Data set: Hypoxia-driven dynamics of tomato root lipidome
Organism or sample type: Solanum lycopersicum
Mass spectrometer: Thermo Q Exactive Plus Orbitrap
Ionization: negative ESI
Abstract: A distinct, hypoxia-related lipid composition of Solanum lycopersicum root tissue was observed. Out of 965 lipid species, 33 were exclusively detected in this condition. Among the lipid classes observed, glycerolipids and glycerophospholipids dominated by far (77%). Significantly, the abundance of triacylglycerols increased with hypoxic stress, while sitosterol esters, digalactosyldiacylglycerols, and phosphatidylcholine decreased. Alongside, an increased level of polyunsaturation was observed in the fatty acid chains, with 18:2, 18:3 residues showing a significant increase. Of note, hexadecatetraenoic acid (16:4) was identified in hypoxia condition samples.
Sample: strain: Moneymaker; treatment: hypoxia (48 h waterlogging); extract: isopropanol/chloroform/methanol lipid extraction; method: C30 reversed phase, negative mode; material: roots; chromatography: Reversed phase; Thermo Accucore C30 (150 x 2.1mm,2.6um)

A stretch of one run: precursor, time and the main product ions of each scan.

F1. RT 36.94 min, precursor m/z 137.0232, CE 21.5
strong (>30%): 137.0232 93.0332
medium (5-30%): 108.0199 93.0443

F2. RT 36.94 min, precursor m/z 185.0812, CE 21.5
strong (>30%): 156.8938 140.8988 141.0909 185.0812
medium (5-30%): 125.0959 123.0802
weak (<5%): 97.0644

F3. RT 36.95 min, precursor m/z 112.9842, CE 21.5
strong (>30%): 68.9942
medium (5-30%): 112.9842

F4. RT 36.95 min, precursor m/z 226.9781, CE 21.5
strong (>30%): 112.9842
medium (5-30%): 68.9942

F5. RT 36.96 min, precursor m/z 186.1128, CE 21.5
strong (>30%): 186.1128 125.0959
medium (5-30%): 158.8921 142.8971
weak (<5%): 70.9980 71.0021

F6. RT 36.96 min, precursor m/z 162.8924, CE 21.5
strong (>30%): 162.8925
weak (<5%): 119.0490 118.9913 66.0180

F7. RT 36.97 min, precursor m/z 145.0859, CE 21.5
strong (>30%): 115.9194 83.0488 101.0593 100.9321 145.0860
medium (5-30%): 99.0801 116.9194 99.9244

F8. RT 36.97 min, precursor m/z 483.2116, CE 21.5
strong (>30%): 158.9744 112.9839
medium (5-30%): 115.9191 100.9315 372.0030

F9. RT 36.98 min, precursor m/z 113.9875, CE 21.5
strong (>30%): 68.9942 69.9976
medium (5-30%): 113.9875 59.0486

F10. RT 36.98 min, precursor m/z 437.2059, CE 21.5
strong (>30%): 112.9842
medium (5-30%): 68.9943

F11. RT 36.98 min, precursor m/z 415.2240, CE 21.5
strong (>30%): 382.4676 241.9122 213.9109 150.9483 176.1495

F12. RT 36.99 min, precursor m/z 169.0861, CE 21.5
strong (>30%): 125.0959 169.0859
medium (5-30%): 125.0598 71.0487 97.0643

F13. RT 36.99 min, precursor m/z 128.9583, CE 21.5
strong (>30%): 85.0278 101.0225 70.8777
medium (5-30%): 72.9280 53.9362

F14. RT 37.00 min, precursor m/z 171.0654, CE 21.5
strong (>30%): 112.9843 127.0751 76.9560 171.0657
medium (5-30%): 74.9603 109.0642 127.1117 111.0805 117.0073 68.9939

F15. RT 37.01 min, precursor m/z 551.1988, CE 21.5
strong (>30%): 112.9842
medium (5-30%): 68.9942

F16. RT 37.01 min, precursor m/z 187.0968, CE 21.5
strong (>30%): 187.0969 125.0959
medium (5-30%): 159.8928 158.8920 143.8979 142.8971
weak (<5%): 99.9242 126.0993 116.9275 169.0497 169.0859 59.0124

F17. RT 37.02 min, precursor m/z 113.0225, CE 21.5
strong (>30%): 68.9942

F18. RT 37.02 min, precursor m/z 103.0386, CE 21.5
strong (>30%): 57.0331
medium (5-30%): 59.0486 103.0386 59.0125

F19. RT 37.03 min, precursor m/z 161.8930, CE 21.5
strong (>30%): 161.8944
medium (5-30%): 125.8716
weak (<5%): 154.0560 100.9242 55.0562 67.9936 62.0678 160.1253

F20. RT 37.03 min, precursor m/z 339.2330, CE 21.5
strong (>30%): 339.2329
weak (<5%): 163.1115

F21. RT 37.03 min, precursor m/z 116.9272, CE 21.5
strong (>30%): 116.9272
medium (5-30%): 99.9243
weak (<5%): 73.0280 70.8882 100.9244 71.0488

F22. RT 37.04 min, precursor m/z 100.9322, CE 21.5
strong (>30%): 100.9321
weak (<5%): 57.0330 84.9897

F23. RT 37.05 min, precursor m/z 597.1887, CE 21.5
strong (>30%): 158.9744 115.9194
medium (5-30%): 100.9321 112.9841

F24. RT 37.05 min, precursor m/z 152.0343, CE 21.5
strong (>30%): 152.0342
medium (5-30%): 71.1032 108.0440
weak (<5%): 122.0358 78.9573 109.0279 63.9969

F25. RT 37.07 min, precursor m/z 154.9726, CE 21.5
strong (>30%): 112.9842
medium (5-30%): 60.9856 68.9942 58.9900

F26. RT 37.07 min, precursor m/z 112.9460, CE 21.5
strong (>30%): 68.9942

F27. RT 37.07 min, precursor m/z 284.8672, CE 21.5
strong (>30%): 252.8770
medium (5-30%): 112.9841 158.8897

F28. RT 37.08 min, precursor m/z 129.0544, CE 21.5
strong (>30%): 85.0281 101.0229
medium (5-30%): 129.0540 61.9868 57.9094

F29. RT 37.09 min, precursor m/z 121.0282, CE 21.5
strong (>30%): 121.0282
medium (5-30%): 94.0283
weak (<5%): 89.0414 84.8864

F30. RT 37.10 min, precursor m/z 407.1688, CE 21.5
strong (>30%): 112.9842
medium (5-30%): 68.9942

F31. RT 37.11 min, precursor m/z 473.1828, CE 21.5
strong (>30%): 112.9842
medium (5-30%): 68.9942

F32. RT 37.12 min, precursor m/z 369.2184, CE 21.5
strong (>30%): 295.1816 233.1656 69.9495 232.9858
medium (5-30%): 112.9843 178.0859
weak (<5%): 62.9784 161.8152 55.0843 241.8728

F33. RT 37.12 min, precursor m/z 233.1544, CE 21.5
strong (>30%): 233.1527
medium (5-30%): 200.9394 201.9402 138.9988 159.8925 157.8839 158.8922 112.9842 188.9417
weak (<5%): 70.9539 159.0651 158.8829 201.8647 200.8661 100.9242 176.9413 83.0487 158.9305 175.8883

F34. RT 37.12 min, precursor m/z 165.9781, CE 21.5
strong (>30%): 165.9780
weak (<5%): 122.0597 134.0060 122.0232 122.0327

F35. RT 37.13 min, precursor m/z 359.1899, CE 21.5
strong (>30%): 233.1655 112.9841
medium (5-30%): 295.1824 347.8116 316.1006 102.1270

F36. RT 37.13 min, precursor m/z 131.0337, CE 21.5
strong (>30%): 87.0437 131.0337 85.0643
medium (5-30%): 113.9248 73.9099 101.8576

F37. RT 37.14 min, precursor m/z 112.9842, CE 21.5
strong (>30%): 68.9942
medium (5-30%): 112.9842

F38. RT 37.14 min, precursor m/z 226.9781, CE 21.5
strong (>30%): 112.9842
medium (5-30%): 68.9942

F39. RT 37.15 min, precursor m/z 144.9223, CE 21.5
strong (>30%): 115.9193 83.0487 101.0594 100.9322
medium (5-30%): 99.0800 127.0393

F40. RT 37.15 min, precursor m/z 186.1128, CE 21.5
strong (>30%): 186.1128 125.0959
medium (5-30%): 158.8917 142.8970

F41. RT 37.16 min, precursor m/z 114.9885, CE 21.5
strong (>30%): 68.9942 99.9243
medium (5-30%): 71.0123 114.9884 97.9302

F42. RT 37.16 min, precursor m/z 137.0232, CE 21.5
strong (>30%): 137.0233 93.0332
medium (5-30%): 108.0203 93.0443 104.1028

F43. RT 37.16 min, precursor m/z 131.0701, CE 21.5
strong (>30%): 87.0436 131.0702 85.0643
medium (5-30%): 113.9245

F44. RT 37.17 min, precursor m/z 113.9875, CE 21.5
strong (>30%): 68.9942 69.9976
medium (5-30%): 113.9876 59.0487
weak (<5%): 57.0330

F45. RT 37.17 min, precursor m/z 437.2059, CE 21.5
strong (>30%): 112.9842
medium (5-30%): 68.9943

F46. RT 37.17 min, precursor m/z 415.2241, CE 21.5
strong (>30%): 112.9845 213.9105 212.9106 223.9061 386.6843 147.8902

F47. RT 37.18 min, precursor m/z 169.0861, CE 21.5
strong (>30%): 125.0958 169.0857
medium (5-30%): 125.0596 97.0644
weak (<5%): 71.0487

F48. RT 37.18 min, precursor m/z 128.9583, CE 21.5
strong (>30%): 85.0281 71.0139 71.0182 101.0229
medium (5-30%): 88.9519

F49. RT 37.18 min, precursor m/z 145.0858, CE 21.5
strong (>30%): 115.9194 83.0486 100.9321 101.0593
medium (5-30%): 145.0856 99.0801 70.9688 116.9194 116.9271 99.9239

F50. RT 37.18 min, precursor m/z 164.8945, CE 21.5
strong (>30%): 164.8951
medium (5-30%): 121.0281
weak (<5%): 53.8932 126.0475 59.0447 67.9883

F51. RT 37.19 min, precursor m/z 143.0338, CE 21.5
strong (>30%): 113.9252 61.9871 53.0522

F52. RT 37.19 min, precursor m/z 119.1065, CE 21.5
strong (>30%): 61.9868 100.9246 109.8522 113.9006

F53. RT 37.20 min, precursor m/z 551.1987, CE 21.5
strong (>30%): 112.9842
medium (5-30%): 68.9942

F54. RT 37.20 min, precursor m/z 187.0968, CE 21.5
strong (>30%): 187.0969 125.0958
medium (5-30%): 159.8928 158.8920 143.8977 142.8971
weak (<5%): 70.9474 126.0992 99.9242 115.9196 116.9272 70.9433 59.0124

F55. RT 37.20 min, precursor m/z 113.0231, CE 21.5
strong (>30%): 68.9942

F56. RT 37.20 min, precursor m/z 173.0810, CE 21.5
strong (>30%): 173.0809 111.0801
medium (5-30%): 112.9841 129.0906 59.0122 129.0543
weak (<5%): 78.9531 127.1114 156.8942 129.8780 155.8859 104.9518 76.9574 111.0442

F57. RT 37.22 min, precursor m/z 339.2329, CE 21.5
strong (>30%): 339.2329
weak (<5%): 163.1114

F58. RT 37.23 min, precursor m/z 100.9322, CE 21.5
strong (>30%): 100.9321
weak (<5%): 57.0329 63.9546

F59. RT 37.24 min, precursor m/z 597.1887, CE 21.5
strong (>30%): 158.9744 115.9193
medium (5-30%): 100.9322 112.9840 71.1003

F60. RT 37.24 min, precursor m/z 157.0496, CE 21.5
strong (>30%): 113.9248 113.0593 89.0228 98.9377
medium (5-30%): 157.0497
weak (<5%): 104.1241 85.0276

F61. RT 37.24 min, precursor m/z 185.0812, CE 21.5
strong (>30%): 156.8937 140.8987 141.0909 185.0814
medium (5-30%): 125.0957 123.0801
weak (<5%): 97.0642

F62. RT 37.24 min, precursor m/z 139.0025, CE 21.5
strong (>30%): 139.0043 96.9585 111.0073

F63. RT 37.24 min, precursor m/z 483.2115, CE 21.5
strong (>30%): 158.9745 112.9841 115.9194
medium (5-30%): 190.0164 353.2819 100.9323 76.8998 257.8299 103.0127
